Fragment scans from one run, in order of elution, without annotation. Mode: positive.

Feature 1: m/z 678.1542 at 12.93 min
above 30% of base peak: [337.1039 365.1351]
10-30%: [117.0903 175.1349 233.1735 338.1057 366.1392]
below 10%: [157.1237 186.1296 215.1620 291.2162 367.1414 367.2632 389.2552 447.2869 505.3324 616.4688 675.5337]

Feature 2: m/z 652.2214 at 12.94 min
above 30% of base peak: [337.1034]
10-30%: [338.1060]
below 10%: [99.0474 195.1005 255.2341 256.2347 283.2611 307.2620 339.1060 648.5739 649.5072 649.5666 650.5193]

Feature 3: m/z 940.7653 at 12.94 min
above 30% of base peak: [283.2618 284.2685 940.7681]
10-30%: [177.1664 191.1843 937.6919]
below 10%: [129.0902 173.0921 215.1211 239.1598 245.2050 316.2972 430.9137 805.5732 862.6876 937.7644 937.8327 938.7507]

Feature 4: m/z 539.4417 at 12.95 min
above 30% of base peak: [227.1399 228.1428 539.4401]
10-30%: [256.2684]
below 10%: [121.1017 122.1088 158.9717 161.1356 162.1388 227.1056 229.9007 266.9922 281.2922 282.2791 307.1617 335.2947 337.0951 437.3298]

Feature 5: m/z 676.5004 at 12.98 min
above 30% of base peak: [337.1045 365.1340]
10-30%: [175.1338 366.1432]
below 10%: [115.0760 117.0878 233.1725 251.1815 309.2694 327.2263 338.1096 447.2887 505.3317 506.3474 563.3823 641.4593 673.5358 674.5369]

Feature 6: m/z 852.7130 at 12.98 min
above 30% of base peak: [283.2596 852.7065]
10-30%: [284.2617 337.1059 338.1067 539.4509 849.6978 850.6927]
below 10%: [83.0906 175.1409 183.2077 233.1785 328.2906 413.3701 540.4444 565.3854 567.4354 849.6406]

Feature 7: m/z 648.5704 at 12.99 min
above 30% of base peak: [337.1038]
10-30%: [255.2323 283.2646 297.2782]
below 10%: [127.1511 149.0929 167.1067 171.0865 173.1325 187.1532 237.1376 256.2461 277.1800 284.2706 307.0982 335.1888 337.2209 338.1062]

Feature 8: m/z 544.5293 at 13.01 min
above 30% of base peak: [283.2610]
10-30%: [284.2652]
below 10%: [109.1030 171.0214 183.1178 227.1912 233.0781 262.1096 271.2315 285.2935 311.1477 337.0561 337.0995 338.1036 525.3812 542.6034]

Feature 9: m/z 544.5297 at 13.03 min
above 30% of base peak: [283.2603 284.2642]
10-30%: [337.1049]
below 10%: [137.1300 190.0191 229.1415 262.2447 263.2511 268.3050 285.3021 312.3058]

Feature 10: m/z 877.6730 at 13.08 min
above 30% of base peak: [309.2786 310.2782 877.6785]
10-30%: [127.0753 874.7211 875.6929 875.7446]
below 10%: [135.1150 149.1306 192.1585 204.1534 365.1485 405.3499 437.2861 497.3542 679.4630 853.5825 873.7280]

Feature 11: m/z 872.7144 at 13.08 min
above 30% of base peak: [309.2781]
10-30%: [310.2828]
below 10%: [125.0999 151.1098 157.0986 163.1596 169.1269 201.1604 217.1968 305.2459 311.2766 353.3152 692.6433 783.6765 869.5884 869.6755 870.6825 872.7070]

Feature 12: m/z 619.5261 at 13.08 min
above 30% of base peak: [311.2904 617.5101 619.5239]
10-30%: [616.4880]
below 10%: [100.9179 123.1403 161.1429 181.2213 251.1611 273.1791 283.2644 305.2128 312.2983 327.2067 338.1976 493.2975 616.5335 617.4144]

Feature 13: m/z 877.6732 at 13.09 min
above 30% of base peak: [309.2793 310.2825 877.6707]
10-30%: [135.1161 175.1381 874.7023 875.6832]
below 10%: [99.0877 109.1057 159.1188 201.1623 239.1894 282.2452 321.2508 353.3055 563.3834 679.4562 721.5891]

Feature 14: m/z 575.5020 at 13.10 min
above 30% of base peak: [261.1082 337.1034 575.5035]
10-30%: [233.0223 233.0726 263.1616 365.1360 366.1327 505.3620]
below 10%: [171.0498 232.9051 263.9930 311.2859 317.8846 328.8178 363.1783 438.2931 563.3777]

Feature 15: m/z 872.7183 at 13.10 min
above 30% of base peak: [309.2783]
10-30%: [310.2833 872.7208]
below 10%: [99.0876 185.1302 187.1495 215.1441 226.9552 233.1865 269.0130 337.1018 353.3145 523.4140 577.4887 703.6073 841.9389 869.6971 870.6449]

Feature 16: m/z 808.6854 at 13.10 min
above 30% of base peak: [283.2614 808.6866]
10-30%: [117.0887 159.1216 184.0751 219.1681 248.1669 284.2699 285.2565 413.3842 474.3272 623.5132 805.6155 805.6697]
below 10%: [146.9820 217.1930 239.2035 452.2989]

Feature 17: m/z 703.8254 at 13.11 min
above 30% of base peak: [365.1366]
10-30%: [226.9518 307.2609 701.5364]
below 10%: [157.1224 163.0763 175.1339 185.1572 197.1141 339.2877 350.2597 366.1436 387.2287 430.9213 445.2743 561.3621 621.4151 700.6066]

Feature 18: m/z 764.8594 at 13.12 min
above 30% of base peak: [117.0916 175.1343 233.1764 273.1853 389.2535 438.2882 438.7913 447.2943 467.3088 496.8301 505.3384 525.3474 563.3730 621.4164 679.4600 737.5085 761.5906 764.8611]

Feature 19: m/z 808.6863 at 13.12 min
above 30% of base peak: [283.2642]
10-30%: [133.1021 184.0733 284.2664 395.3697 427.2869 549.4264 804.6671 806.5692 806.6412 807.0520 808.6873]
below 10%: [105.0721 155.1017 271.2633 371.2376 413.3828 609.4279]

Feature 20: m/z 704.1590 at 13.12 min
above 30% of base peak: [365.1351]
10-30%: [307.2614]
below 10%: [115.0774 157.1253 163.0735 184.0737 215.1389 226.9501 281.1848 283.2680 339.2889 343.1497 366.1347 389.2571 505.3405 679.4701 701.5438 702.5289]

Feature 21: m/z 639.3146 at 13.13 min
above 30% of base peak: [325.1976 337.1050]
10-30%: [90.9781 327.2016 329.2089 338.1054 353.2458 365.1431 495.4359 496.4467 636.5235 637.5483 637.6870]
below 10%: [261.1833 301.0346 311.2035 345.2335 354.2529]

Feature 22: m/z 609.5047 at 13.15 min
above 30% of base peak: [609.5045]
10-30%: [337.1039 365.1289 607.4683 607.5212]
below 10%: [199.1417 226.9566 245.1162 257.2434 267.1498 295.1564 296.1558 297.1724 307.2577 308.1376 309.3271 331.2114 339.1022]

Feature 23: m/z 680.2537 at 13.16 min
above 30% of base peak: [337.1043 365.1353]
10-30%: [366.1392]
below 10%: [117.0909 157.1219 175.1358 233.1718 243.0975 338.1066 349.2588 367.1389 389.2472 447.2916 505.3376 506.3371 536.5102 563.3718 621.4208]

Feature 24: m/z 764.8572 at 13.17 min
above 30% of base peak: [117.0926 175.1313 184.0710 226.9517 233.1743 438.2860 447.2937 467.3073 505.3347 621.4214 737.5034 761.5892 764.8569]
10-30%: [215.1679 389.2492 438.7887 525.3524 563.3698]

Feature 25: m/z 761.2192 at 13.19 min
above 30% of base peak: [115.0756 184.0737 233.1720 496.3284 505.3282]
10-30%: [117.0906 157.1249 175.1317 186.1221 389.2517 447.3026 503.3233 563.3782 679.4682 737.4988 738.5002 758.5595 759.5713]

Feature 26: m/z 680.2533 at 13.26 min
above 30% of base peak: [337.1038 365.1346]
10-30%: [366.1396]
below 10%: [117.0908 233.1717 243.1024 338.1097 339.1070 367.1398 505.3329]

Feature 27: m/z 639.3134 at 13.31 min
above 30% of base peak: [325.1958 337.1043]
10-30%: [326.2029 338.1038]
below 10%: [125.8689 198.9572 215.1818 226.9534 232.9065 233.9505 300.9009 312.1379 323.1026 325.1499 368.8839 452.1954 495.4343 496.4462]

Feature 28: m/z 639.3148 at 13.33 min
above 30% of base peak: [325.1967 337.1049]
10-30%: [338.1077]
below 10%: [109.0304 140.0695 158.9652 220.9315 269.1303 296.1883 306.8775 326.2020 327.1994 331.8380 337.1516 376.8283 486.7814 494.8162 495.4398]

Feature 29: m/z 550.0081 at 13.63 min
above 30% of base peak: [115.9577 337.1051 338.1074]
10-30%: [151.9841 308.8808 417.0835 473.9784 515.3815 526.9918 527.2054 531.0754]
below 10%: [204.9556 339.1027 406.9741 471.0146 528.9811 539.8898 541.7166]

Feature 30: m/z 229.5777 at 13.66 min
above 30% of base peak: [105.0341 149.0606 215.0233]
10-30%: [124.0842 197.0103 218.9393]
below 10%: [97.9958 105.0738 113.9607 132.9043 134.0293 150.0579 155.0700 179.0231 190.9534 191.9406 198.0117 210.9517]

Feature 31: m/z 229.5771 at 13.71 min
above 30% of base peak: [105.0334 149.0592]
10-30%: [113.9648 197.0110 201.0424 215.0238]
below 10%: [84.9608 86.9401 111.0478 116.9807 124.0866 131.9749 141.9561 148.0881 150.1105 160.9870 201.9840 204.9633]

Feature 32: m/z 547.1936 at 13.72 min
above 30% of base peak: [337.1027 338.1080]
10-30%: [233.0790 339.0965]
below 10%: [133.9704 149.0690 173.0285 190.9332 215.0232 232.9268 234.0835 285.0501 339.9140 418.7536 437.7763 444.3193 454.9297 487.7479]

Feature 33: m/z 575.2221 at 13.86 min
above 30% of base peak: [261.1071 337.1055 338.1104 365.1358]
10-30%: [339.1121 366.1320]
below 10%: [172.0574 262.1183 283.0278 340.8107 365.0201 413.1063 427.1009 444.9655 510.9529 522.9440 530.5926 531.2968]

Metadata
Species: Homo sapiens
Instrument: maXis
Study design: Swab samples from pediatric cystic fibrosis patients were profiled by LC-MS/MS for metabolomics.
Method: maXis LC-MS/MS
Clinical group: pediatric cystic fibrosis
Title: Pediatric CF samples
Repository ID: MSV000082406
